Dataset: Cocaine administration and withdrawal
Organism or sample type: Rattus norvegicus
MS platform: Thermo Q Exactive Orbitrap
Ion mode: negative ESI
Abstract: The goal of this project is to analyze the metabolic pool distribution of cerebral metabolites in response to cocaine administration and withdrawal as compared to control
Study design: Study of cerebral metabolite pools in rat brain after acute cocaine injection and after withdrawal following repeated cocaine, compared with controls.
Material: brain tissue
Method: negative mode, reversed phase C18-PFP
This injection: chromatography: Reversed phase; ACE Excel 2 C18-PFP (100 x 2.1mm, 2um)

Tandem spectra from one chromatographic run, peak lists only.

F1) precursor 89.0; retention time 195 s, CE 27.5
x: [59.0, 88.9]
intensity: [1, 100]

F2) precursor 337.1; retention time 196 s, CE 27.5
x: [293.1, 294.1]
intensity: [100, 8]

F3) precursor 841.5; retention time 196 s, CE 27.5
x: [278.3, 337.2, 360.1, 415.9, 500.2, 572.9, 585.3, 608.5, 648.1, 658.2, 718.3, 729.2, 731.4, 738.2, 747.3, 754.4, 768.6, 769.4, 774.6, 777.8, 781.3, 795.2, 796.6, 797.4, 801.1, 807.6, 808.3, 809.6, 816.3, 818.1, 819.2, 819.9, 822.2, 823.3, 825.2, 828.7]
intensity: [14, 22, 23, 11, 20, 14, 14, 20, 9, 9, 30, 20, 57, 81, 32, 43, 100, 13, 15, 30, 12, 26, 52, 10, 84, 22, 14, 20, 16, 75, 40, 21, 33, 45, 46, 16]

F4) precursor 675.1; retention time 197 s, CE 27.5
x: [277.0, 278.2, 293.0, 294.0, 337.1, 338.2]
intensity: [8, 4, 32, 3, 100, 10]

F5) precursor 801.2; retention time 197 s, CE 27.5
x: [690.2]
intensity: [100]

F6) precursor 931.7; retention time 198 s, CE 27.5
x: [665.2, 739.5, 740.4, 748.5, 762.7, 850.8, 878.8, 886.7, 891.8, 899.3, 900.6, 901.6, 907.9, 909.4, 910.1, 910.8, 913.6, 914.5, 915.1, 922.5, 923.1]
intensity: [4, 30, 3, 10, 3, 4, 6, 5, 8, 6, 100, 30, 5, 17, 11, 5, 51, 24, 9, 12, 7]

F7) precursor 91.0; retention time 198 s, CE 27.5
x: [59.0, 71.0, 88.9, 90.9]
intensity: [6, 8, 4, 100]

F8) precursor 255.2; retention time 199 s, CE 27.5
x: [73.8, 126.9, 135.1, 141.2, 158.1, 161.1, 163.0, 167.2, 168.1, 171.0, 175.3, 182.1, 190.3, 192.2, 193.1, 196.3, 199.1, 200.1, 205.8, 208.5, 209.9, 211.1, 212.0, 212.9, 223.0, 224.0, 226.0, 227.2, 228.3, 235.3, 236.3, 237.1, 238.2, 239.0, 240.7, 255.3]
intensity: [8, 2, 9, 3, 2, 2, 4, 2, 2, 5, 3, 3, 7, 8, 4, 5, 11, 4, 8, 10, 18, 47, 7, 14, 24, 3, 10, 6, 2, 5, 20, 40, 7, 3, 5, 100]

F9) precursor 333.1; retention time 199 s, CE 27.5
x: [289.0, 290.1]
intensity: [100, 13]

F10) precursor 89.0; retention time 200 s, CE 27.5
x: [88.0, 88.9]
intensity: [5, 100]

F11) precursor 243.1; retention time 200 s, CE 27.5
x: [73.9, 168.0, 181.1, 182.8, 198.0, 199.2, 200.0, 224.0, 225.1, 226.0, 227.0]
intensity: [8, 3, 31, 21, 5, 45, 37, 4, 100, 13, 12]

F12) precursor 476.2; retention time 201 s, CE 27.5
x: [281.0, 282.0, 458.2]
intensity: [100, 10, 4]

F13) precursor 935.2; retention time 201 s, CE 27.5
x: [539.3, 540.2, 541.0, 557.4, 599.9, 619.3, 620.3, 637.3, 638.3, 639.1, 685.6, 757.2, 761.7, 798.2, 803.3, 821.6, 822.3, 824.1, 842.2, 864.4, 872.5, 873.6, 891.9, 903.3, 904.9, 911.6, 913.4, 914.4, 916.0, 917.1, 917.9, 918.6, 920.5, 924.5, 925.9, 926.7]
intensity: [100, 35, 11, 9, 7, 70, 21, 98, 50, 10, 8, 11, 14, 7, 7, 16, 7, 16, 9, 12, 15, 12, 8, 23, 7, 8, 7, 8, 25, 53, 19, 11, 15, 9, 59, 13]

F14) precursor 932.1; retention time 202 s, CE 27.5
x: [488.2, 711.2, 739.8, 740.6, 760.5, 761.5, 776.5, 820.6, 821.5, 862.4, 871.7, 872.6, 886.7, 899.5, 900.3, 901.4, 909.6, 913.0, 913.9, 914.6, 916.5, 921.3, 922.5]
intensity: [3, 3, 15, 3, 71, 13, 4, 100, 24, 11, 96, 25, 6, 5, 11, 13, 4, 5, 5, 10, 4, 4, 3]

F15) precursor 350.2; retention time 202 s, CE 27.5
x: [211.2, 245.1, 263.1, 332.1]
intensity: [12, 20, 100, 3]

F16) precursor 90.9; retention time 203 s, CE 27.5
x: [59.0, 70.9, 89.0, 91.0]
intensity: [7, 7, 5, 100]

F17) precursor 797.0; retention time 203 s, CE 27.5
x: [709.6, 746.4, 752.2, 752.8, 778.6, 779.3, 780.0, 784.1, 784.8, 785.6, 786.2]
intensity: [7, 11, 45, 32, 10, 11, 3, 5, 100, 22, 4]

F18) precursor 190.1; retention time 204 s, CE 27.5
x: [146.9, 148.1, 175.0, 190.0]
intensity: [100, 9, 13, 42]

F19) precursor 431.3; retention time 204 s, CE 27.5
x: [181.9, 241.0, 243.1, 262.1, 273.2, 275.0, 275.9, 285.0, 287.1, 290.2, 305.1, 306.3, 317.1, 319.2, 320.2, 334.3, 336.2, 349.1, 350.1, 351.1, 352.2, 355.1, 356.3, 370.2, 386.3, 387.4, 388.3, 412.3, 413.2, 414.0, 416.3]
intensity: [7, 17, 4, 4, 26, 15, 6, 4, 4, 5, 34, 6, 5, 76, 24, 4, 7, 100, 27, 71, 24, 18, 6, 6, 16, 3, 5, 22, 7, 9, 3]

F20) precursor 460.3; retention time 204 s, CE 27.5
x: [281.0, 282.1]
intensity: [100, 11]

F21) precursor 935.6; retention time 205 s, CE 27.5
x: [539.3, 540.2, 557.4, 619.3, 620.2, 621.2, 637.2, 638.2, 639.2, 655.4, 754.4, 822.0, 823.0, 850.8, 858.7, 882.5, 889.6, 891.1, 894.5, 903.1, 904.1, 905.1, 913.4, 915.7, 917.1, 918.0, 919.2, 920.1, 924.7, 925.8, 926.6]
intensity: [78, 26, 6, 26, 20, 4, 100, 43, 7, 4, 3, 8, 4, 6, 4, 3, 3, 4, 3, 6, 5, 6, 7, 41, 58, 22, 14, 14, 48, 53, 13]

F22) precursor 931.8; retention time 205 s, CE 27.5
x: [739.5, 740.5, 758.4, 776.0, 810.2, 811.3, 820.6, 821.5, 822.1, 850.0, 850.9, 858.9, 859.7, 861.1, 870.3, 908.1, 908.7, 909.7, 910.5, 912.1, 913.9, 914.6, 915.5, 921.7, 923.0]
intensity: [13, 3, 4, 4, 7, 5, 47, 10, 3, 3, 7, 4, 5, 4, 13, 3, 4, 9, 5, 4, 69, 100, 4, 3, 9]

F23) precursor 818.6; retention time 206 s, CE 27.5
x: [646.2, 678.3, 687.1, 692.6, 708.0, 714.7, 723.5, 724.4, 725.0, 732.8, 743.3, 754.5, 759.0, 763.2, 764.1, 772.5, 773.5, 786.8, 787.6, 788.4, 795.5, 796.5, 800.3, 800.9, 801.7, 803.7, 805.1, 809.4, 810.4]
intensity: [3, 4, 4, 4, 6, 8, 100, 23, 3, 10, 3, 4, 4, 7, 18, 36, 10, 8, 26, 15, 7, 8, 29, 29, 10, 4, 4, 62, 3]

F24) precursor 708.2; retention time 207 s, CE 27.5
x: [255.1, 277.6, 296.1, 353.2, 358.3, 381.5, 382.3, 424.3, 452.4, 456.3, 483.4, 498.9, 541.1, 578.1, 588.5, 601.4, 607.4, 620.2, 632.9, 635.4, 645.1, 647.6, 654.1, 663.1, 664.3, 665.6, 673.2, 676.8, 684.7, 685.6, 687.2, 690.3, 691.4, 692.2, 693.3, 696.7]
intensity: [9, 9, 7, 21, 7, 9, 21, 7, 12, 27, 12, 12, 9, 13, 15, 12, 19, 13, 8, 17, 17, 30, 7, 11, 38, 42, 22, 13, 22, 10, 100, 47, 54, 17, 32, 18]

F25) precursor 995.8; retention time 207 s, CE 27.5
x: [554.5, 664.4, 812.1, 881.5, 942.1, 950.9, 951.6, 955.6, 956.7, 957.4, 963.0, 963.9, 964.8, 965.8, 966.4, 972.1, 973.4, 974.2, 977.7, 978.5, 981.0, 986.4]
intensity: [4, 4, 11, 4, 8, 9, 4, 9, 11, 11, 5, 9, 100, 63, 23, 72, 14, 15, 58, 14, 43, 4]

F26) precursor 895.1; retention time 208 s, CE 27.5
x: [783.2, 835.2, 841.2, 850.2, 855.9, 856.6, 862.1, 865.1, 871.3, 876.8, 877.5, 880.1]
intensity: [12, 5, 7, 28, 13, 16, 8, 97, 97, 6, 5, 100]

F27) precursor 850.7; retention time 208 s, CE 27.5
x: [739.6, 740.4]
intensity: [100, 10]

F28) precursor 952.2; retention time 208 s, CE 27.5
x: [844.5, 891.9, 898.1, 906.9, 907.6, 913.2, 914.0, 919.1, 922.2, 923.0, 928.1, 929.0, 934.1, 934.9, 937.0, 938.0]
intensity: [4, 5, 7, 14, 14, 25, 7, 7, 90, 17, 100, 33, 12, 4, 94, 7]

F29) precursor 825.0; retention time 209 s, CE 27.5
x: [543.1, 561.3, 713.6, 714.5, 717.0, 717.9, 725.8, 726.6, 761.0, 765.1, 769.3, 770.0, 787.7, 792.3, 804.0, 808.3, 811.6, 812.6, 814.6]
intensity: [3, 5, 7, 5, 20, 10, 9, 6, 16, 100, 35, 11, 4, 6, 5, 8, 18, 6, 5]

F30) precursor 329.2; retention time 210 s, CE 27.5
x: [253.2, 271.2, 272.2, 285.2, 311.2, 312.2]
intensity: [4, 100, 13, 4, 33, 7]

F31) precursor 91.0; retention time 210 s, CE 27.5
x: [59.0, 61.0, 70.9, 89.0, 91.0]
intensity: [5, 1, 8, 5, 100]

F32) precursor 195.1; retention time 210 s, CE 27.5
x: [122.9, 133.1, 134.1, 151.1, 164.2, 177.1, 178.1]
intensity: [4, 100, 4, 7, 3, 48, 8]

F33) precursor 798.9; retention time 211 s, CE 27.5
x: [516.6, 648.0, 693.4, 708.5, 710.0, 732.5, 739.0, 743.5, 744.1, 754.3, 757.7, 760.8, 761.6, 765.3, 766.5, 775.6, 777.8, 779.3, 781.4, 783.2, 784.0, 785.2, 786.2]
intensity: [7, 4, 3, 8, 15, 4, 21, 29, 9, 4, 4, 15, 3, 100, 14, 18, 6, 11, 3, 20, 10, 9, 4]

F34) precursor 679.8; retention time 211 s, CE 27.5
x: [472.2, 507.3, 511.0, 516.9, 609.1, 635.8, 647.7, 649.3, 652.7, 653.8]
intensity: [4, 4, 4, 9, 6, 4, 5, 10, 100, 3]

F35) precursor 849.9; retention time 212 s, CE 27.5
x: [708.6, 760.8, 775.7, 789.9, 794.3, 811.6, 812.3, 816.2]
intensity: [3, 10, 6, 8, 18, 9, 4, 100]

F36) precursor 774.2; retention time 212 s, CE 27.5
x: [716.9, 726.0, 754.0, 754.6, 757.8, 758.6, 763.0]
intensity: [3, 4, 13, 9, 4, 100, 10]

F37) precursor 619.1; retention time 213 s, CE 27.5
x: [477.5, 483.6, 484.3, 541.8, 581.9, 600.7, 603.2, 603.8, 606.6, 607.2, 610.0]
intensity: [5, 13, 4, 3, 3, 4, 14, 6, 100, 25, 6]

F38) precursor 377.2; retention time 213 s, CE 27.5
x: [243.2, 244.1, 297.2, 298.1, 332.1, 333.0]
intensity: [4, 7, 100, 26, 13, 7]

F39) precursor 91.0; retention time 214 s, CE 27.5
x: [58.9, 70.9, 75.0, 89.0, 91.0]
intensity: [5, 6, 1, 3, 100]

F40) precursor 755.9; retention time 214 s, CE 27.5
x: [277.4, 369.9, 371.3, 444.1, 497.3, 536.4, 614.0, 619.1, 628.6, 668.4, 672.6, 673.9, 688.4, 692.4, 693.9, 697.0, 699.1, 699.9, 701.9, 705.3, 710.6, 711.4, 712.4, 723.9, 725.3, 735.8, 736.9, 738.5, 739.2, 740.3, 741.1, 742.2, 742.9, 744.8, 747.0, 747.9]
intensity: [5, 3, 12, 4, 4, 5, 4, 6, 4, 8, 33, 6, 11, 10, 4, 17, 26, 6, 6, 10, 9, 12, 8, 5, 5, 36, 12, 7, 5, 100, 21, 13, 16, 98, 20, 14]
